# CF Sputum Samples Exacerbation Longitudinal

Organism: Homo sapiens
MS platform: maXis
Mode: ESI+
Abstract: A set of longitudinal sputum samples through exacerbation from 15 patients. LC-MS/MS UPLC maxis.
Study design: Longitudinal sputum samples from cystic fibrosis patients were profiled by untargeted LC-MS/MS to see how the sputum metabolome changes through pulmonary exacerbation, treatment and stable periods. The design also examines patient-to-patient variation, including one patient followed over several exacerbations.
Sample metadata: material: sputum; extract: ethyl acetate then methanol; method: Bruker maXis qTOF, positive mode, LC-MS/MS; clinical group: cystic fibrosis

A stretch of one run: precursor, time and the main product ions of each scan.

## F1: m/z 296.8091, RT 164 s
strong (>30%): 136.077
medium (5-30%): 110.072 244.165 170.062 159.094 129.106 132.081 147.112 214.917 222.066 111.080 137.078 119.050 91.055 140.071 267.108 104.053 120.082

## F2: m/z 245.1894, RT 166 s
strong (>30%): 120.081 103.055 129.103
medium (5-30%): 139.091 111.093 121.085 153.105 112.081 104.057 167.086 151.087 141.104 199.108 132.985 190.125 135.092 166.057 199.050

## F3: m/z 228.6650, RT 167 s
strong (>30%): 129.103
medium (5-30%): 183.150 181.135 130.106 210.164 143.998 153.995 155.920 220.140 197.167 128.042 170.012 175.069 146.916 188.075 163.948 171.074 137.011

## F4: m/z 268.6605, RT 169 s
strong (>30%): 129.104
medium (5-30%): 120.081 240.136 130.105 139.088 103.057 222.129 162.936 166.090 122.074 167.092 102.056 159.095 110.070 147.112 239.153 154.020 241.121

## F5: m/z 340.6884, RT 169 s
strong (>30%): 129.102 136.078 166.088 244.133 110.071 120.081
medium (5-30%): 209.092 297.155 298.161 315.167 156.083 182.081 226.119 337.174 113.069 216.134 147.115 320.163

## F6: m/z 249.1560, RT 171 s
strong (>30%): 129.104 120.081
medium (5-30%): 240.139 110.023 124.038 197.103 113.111 241.127 243.171 130.107 132.102 223.138 213.126 239.150 147.112 222.129 121.084 201.096

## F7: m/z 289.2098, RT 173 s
strong (>30%): 129.103 110.075 212.141 107.052 136.078 116.072 186.127 189.123 130.086 184.149 251.156 170.057 266.092 120.083 197.106 242.127 253.175 84.011

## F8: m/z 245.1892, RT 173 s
strong (>30%): 130.062 140.004 120.081 139.085 132.105 112.090 130.086 163.905 100.025 154.083 134.936 133.107 109.987 119.047 206.054 171.060 157.031 183.155

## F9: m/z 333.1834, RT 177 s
strong (>30%): 129.104 240.136 197.132 130.105 120.081
medium (5-30%): 294.185 173.129 233.153 222.125 129.066 215.146 277.163 102.056 219.137 166.087 198.131 136.073 185.167

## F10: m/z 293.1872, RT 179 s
strong (>30%): 244.167 129.104 201.126 226.159 147.114 136.078 158.120 130.087
medium (5-30%): 116.071 183.115 101.109 112.087 245.172 98.098 200.165 185.166 155.120 156.079

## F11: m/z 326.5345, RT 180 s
strong (>30%): 136.076 129.103 156.079 110.072 300.164 199.184 120.084 155.083
medium (5-30%): 187.073 284.123 157.084 103.053 157.105 127.087 159.079 200.141 284.174 195.089

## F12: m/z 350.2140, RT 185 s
strong (>30%): 129.103 110.073 227.117 199.183 136.079
medium (5-30%): 237.147 286.154 155.084 256.128 330.165 204.139 310.179 186.127 159.078 157.133 167.044 120.082 266.155

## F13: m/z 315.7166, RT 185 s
strong (>30%): 129.103 201.124 186.125 120.080 156.076
medium (5-30%): 170.056 157.138 169.123 173.133 110.075 187.145 128.108 132.104 285.198 240.136 256.160 253.095 112.088

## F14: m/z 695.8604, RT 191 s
strong (>30%): 351.210 694.312 357.174 514.265 693.333 438.246 692.338 567.280 306.155 544.303 514.296 693.822 203.125 215.139 695.857 288.209 603.284 401.172

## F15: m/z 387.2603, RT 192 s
strong (>30%): 129.104 287.227 263.142
medium (5-30%): 120.082 290.724 102.055 113.070 169.098 136.076 110.074 226.114 306.118 197.131 132.108 257.207 182.084 251.109 244.159

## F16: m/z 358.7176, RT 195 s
strong (>30%): 143.119 129.104 201.126 120.081 132.103 189.125 173.125 136.076 254.163 169.098
medium (5-30%): 230.935 298.182 341.225 143.082 236.154 287.187 297.140 350.174

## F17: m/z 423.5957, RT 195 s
strong (>30%): 189.072 186.126 166.085 161.077 237.126 283.143 120.083 263.140 129.104 173.131 136.077 398.280
medium (5-30%): 200.144 201.124 355.217 333.726 263.110 229.116

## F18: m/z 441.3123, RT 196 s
strong (>30%): 215.141
medium (5-30%): 355.286 231.126 129.104 227.116 110.073 216.145 383.279 120.083 225.170 270.197 229.157 199.182 183.150 284.132 155.082 157.111 165.112

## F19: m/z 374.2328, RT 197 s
strong (>30%): 120.083 129.104 166.091 209.097 197.130 110.072 130.067 215.043 215.141 354.891 111.077 188.071 159.088 102.053 171.114 268.098 178.135
medium (5-30%): 337.664

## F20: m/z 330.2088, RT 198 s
strong (>30%): 227.115 110.070 242.201 157.109 225.175 120.081 130.067 232.130 167.100 284.124 184.152 269.214 231.128 129.100
medium (5-30%): 270.187 251.065 154.050 227.176

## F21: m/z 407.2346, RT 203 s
strong (>30%): 128.108 157.135 166.089 120.082 230.138 136.077 223.106 129.106 177.105
medium (5-30%): 197.130 226.121 181.097 102.056 323.203 194.129 346.172 277.198 115.088

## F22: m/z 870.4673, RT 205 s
strong (>30%): 628.337 870.465 739.371
medium (5-30%): 629.335 640.299 398.170 721.356 630.355 740.373 497.235 622.289 611.312 711.364 511.263 719.138 741.379 741.452 703.385

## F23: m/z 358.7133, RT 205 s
strong (>30%): 173.131 120.080
medium (5-30%): 254.166 237.135 285.143 342.096 226.158 345.147 174.131 289.126 243.139 326.149 330.216 312.132 123.050 130.052 338.916 113.068

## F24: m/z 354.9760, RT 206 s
strong (>30%): 270.198 326.184 120.084 284.132 129.104 215.144 231.123 112.087 127.089 110.074 155.085 225.172 121.086
medium (5-30%): 130.068 276.890 173.129 199.183 209.105

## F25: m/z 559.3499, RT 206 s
strong (>30%): 297.162 269.162 382.255 120.082 129.104 171.115 315.172 215.140 287.176 159.091 294.119 227.179 280.128 263.137 143.118 410.244 184.074 186.120

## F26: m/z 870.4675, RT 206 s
strong (>30%): 628.341 870.461 629.333 497.251 640.299 641.309
medium (5-30%): 611.343 722.364 623.303 739.372 398.169 690.989 740.394 284.203 583.269 759.300 622.289 401.702

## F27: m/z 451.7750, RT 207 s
strong (>30%): 132.104 159.115 136.075 229.122 398.172 129.105 434.180 331.704 231.152 173.134 120.084 166.090 242.149 296.156 211.148 366.165 353.097 421.089

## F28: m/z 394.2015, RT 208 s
strong (>30%): 201.125 136.076 120.081 183.113 129.103 202.124 110.070 166.087
medium (5-30%): 103.055 167.098 264.073 212.089 206.054 184.107 141.105 130.067 229.068 156.102

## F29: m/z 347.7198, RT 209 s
strong (>30%): 251.150 223.157 120.083 303.108 176.110 306.707 136.077 291.911 121.086 253.166 282.124 345.162 284.136 187.114 258.060 318.127 246.048 254.095

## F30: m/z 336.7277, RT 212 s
strong (>30%): 327.219 110.070 299.223 282.200 253.173 120.082 112.088 225.170
medium (5-30%): 132.100 209.107 164.109 167.018 233.153 258.060 261.071 172.069 169.110 281.218

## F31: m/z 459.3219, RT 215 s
strong (>30%): 129.102 120.082 199.181 207.111 331.135 173.131 159.089 197.130 229.122 374.167 253.138 187.144 263.141 367.141 249.095 368.192 425.261 195.091

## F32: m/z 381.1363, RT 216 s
strong (>30%): 326.135 136.076 130.062 185.085 120.083 166.093 337.099 375.132 367.123 304.102 103.061 136.094 336.104 272.132 370.150 335.156 371.169 343.666

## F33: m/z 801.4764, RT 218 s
strong (>30%): 798.346 500.309 670.392 344.186 524.168 797.337 640.303 229.158 651.349
medium (5-30%): 634.290 799.396 727.867 643.251 720.099 227.113 674.143 250.126 799.365

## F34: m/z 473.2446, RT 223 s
strong (>30%): 201.127 215.140 129.103 362.173
medium (5-30%): 120.084 171.094 231.117 229.120 416.194 159.095 169.099 470.157 229.160 169.137 102.056 353.651 202.127 378.676

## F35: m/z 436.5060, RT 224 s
strong (>30%): 342.722 129.104 102.055 201.124 343.221 386.184 242.187 208.110 183.146 361.214 157.134 233.146 243.155 314.195 184.114 339.208 299.212 347.665

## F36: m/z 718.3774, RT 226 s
strong (>30%): 263.142 215.139 344.146
medium (5-30%): 372.189 201.125 474.269 492.489 706.339 548.600 502.320 358.184 376.224 558.739 186.089 226.115 458.260 709.662 490.276

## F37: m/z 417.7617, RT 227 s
strong (>30%): 173.131 120.082 201.129 174.130 370.255 159.092 166.089 228.135 223.111 167.088
medium (5-30%): 258.164 325.779 119.054 310.134 143.115 235.090 349.167 185.135

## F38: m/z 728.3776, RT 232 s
strong (>30%): 185.168 498.299 213.162 600.040 603.878 637.497 408.689 532.792 622.382 342.200 660.330 497.217 676.336 685.200 612.428 629.827 680.291 112.050

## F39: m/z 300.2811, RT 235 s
strong (>30%): 140.144 263.737
medium (5-30%): 212.921 120.082 185.082 171.131 260.113 288.142 264.237 175.150 171.021 202.901 290.900 221.026 146.967 256.933 300.277 141.156

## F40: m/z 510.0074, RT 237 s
strong (>30%): 508.311 110.075 501.705 484.332 406.178 188.162 398.156 257.137 263.146 166.086 490.768 396.173 97.066 129.101 401.351 435.213 312.159 437.462

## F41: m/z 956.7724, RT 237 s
strong (>30%): 502.856 827.650 407.215 446.226 770.170 869.516 880.342 724.410 954.612 407.246 731.342 952.448 208.148 509.784 337.277 275.104 325.129 885.883

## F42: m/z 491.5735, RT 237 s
strong (>30%): 120.080 245.132 217.139 127.088 410.844 201.126 274.141 215.137 359.220 413.106 472.568 155.085 328.125 321.187 396.450 432.713 352.159 390.914

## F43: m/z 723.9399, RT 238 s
strong (>30%): 723.932 229.160 316.156 510.314 328.224 509.831 638.336 721.319 263.143 429.243 609.309 193.100 629.198 433.666 169.095 401.237 426.283
medium (5-30%): 453.203

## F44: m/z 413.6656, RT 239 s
strong (>30%): 335.146 229.123 388.889 332.868 220.119 370.889 352.881 185.128 374.224
medium (5-30%): 363.142 350.882 341.118 331.378 336.147 282.334 294.119 106.054 110.077

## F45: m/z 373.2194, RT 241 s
strong (>30%): 132.102 255.147 358.670 370.885 272.176 273.176 356.900 346.135
medium (5-30%): 269.126 282.124 352.178 182.901 196.958 285.998 336.880 194.133 318.659 299.113

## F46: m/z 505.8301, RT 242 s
strong (>30%): 187.147 215.143 260.199
medium (5-30%): 370.894 286.143 199.185 185.096 482.276 342.204 428.247 388.682 456.251 188.094 412.180 173.094 270.155 321.160 243.197

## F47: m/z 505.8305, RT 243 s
strong (>30%): 187.145 215.138 370.890 302.186 132.104 229.155 503.802 446.710 389.911 441.283 412.771 120.081 272.170 170.064 228.136 289.140 302.066 339.187

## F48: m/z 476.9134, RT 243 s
strong (>30%): 188.108 166.090 120.083 475.228 350.149 292.905 340.820 403.820 429.164 465.220 348.167 448.202 384.870 367.879 313.145 428.876 471.228 180.091

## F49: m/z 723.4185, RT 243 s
strong (>30%): 299.185 187.150 189.125 425.263 245.181 434.516 524.314 606.238 499.812 659.972 212.105 649.096 676.398 716.643 317.189 589.817 615.608 242.152

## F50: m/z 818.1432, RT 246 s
strong (>30%): 557.333 172.063 762.210 187.155 665.752 666.096 721.403 459.252 671.784 351.708 504.795 261.129 489.319 794.214 373.196 696.246 235.118 652.330

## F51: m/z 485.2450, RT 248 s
strong (>30%): 485.245 428.703 429.205
medium (5-30%): 349.154 372.162 199.181 197.132 470.233 476.234 392.184 429.704 120.081 405.704 146.121 420.700 129.107 366.228 227.178

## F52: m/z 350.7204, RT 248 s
strong (>30%): 229.120 201.121 324.199 130.066 320.883 211.084 197.137 169.133 235.117 200.916 268.112 331.233
medium (5-30%): 269.089 294.908 269.188 334.155 202.125 182.148

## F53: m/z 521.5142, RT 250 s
strong (>30%): 247.147 386.474 442.987 442.472 120.087 344.190 424.305 459.725 418.842 339.858 452.216 480.196 480.859 515.271 169.134 401.882 424.990 498.495

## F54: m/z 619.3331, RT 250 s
strong (>30%): 540.009 303.156 120.081 483.862 271.210 329.154 302.153 542.196 389.719 495.187 609.417 217.131 521.756 229.154 135.008 230.110 129.074 344.150

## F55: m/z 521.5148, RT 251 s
strong (>30%): 507.501 120.081 498.497 451.494 392.880 442.501 438.353 249.122 263.137 431.716 395.471 395.989 227.185 448.246 516.510 519.534 396.862 405.200

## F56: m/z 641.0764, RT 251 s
strong (>30%): 227.182 247.116 348.698 226.163 248.131 540.283 159.115 231.086 569.844 507.781 509.739 316.149 539.382 199.179 244.172 639.297 146.061 464.277

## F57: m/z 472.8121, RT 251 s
strong (>30%): 455.304 229.156 233.166 120.080 129.102 261.168 370.728 468.273 312.923 352.888 324.218 422.274 167.046 185.093 166.091 356.253 383.832 400.853

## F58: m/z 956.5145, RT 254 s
strong (>30%): 730.868 136.074 212.106 742.352 642.648 822.619 474.764 292.105 730.443 836.451 893.773 644.849 705.239 892.863 204.085 255.108 566.281 587.316

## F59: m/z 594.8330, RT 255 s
strong (>30%): 230.163 229.153 464.757 215.139 497.501 263.143 129.096 514.350 488.940 187.118 195.116 216.110 283.191 429.824 576.806
medium (5-30%): 186.172 251.100 431.232

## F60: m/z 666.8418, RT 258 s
strong (>30%): 391.182 173.129 478.810 282.180 428.291 425.671 518.751 260.194 413.219 444.701 263.146 169.098 381.691 622.342 627.332 657.357 174.131 471.487
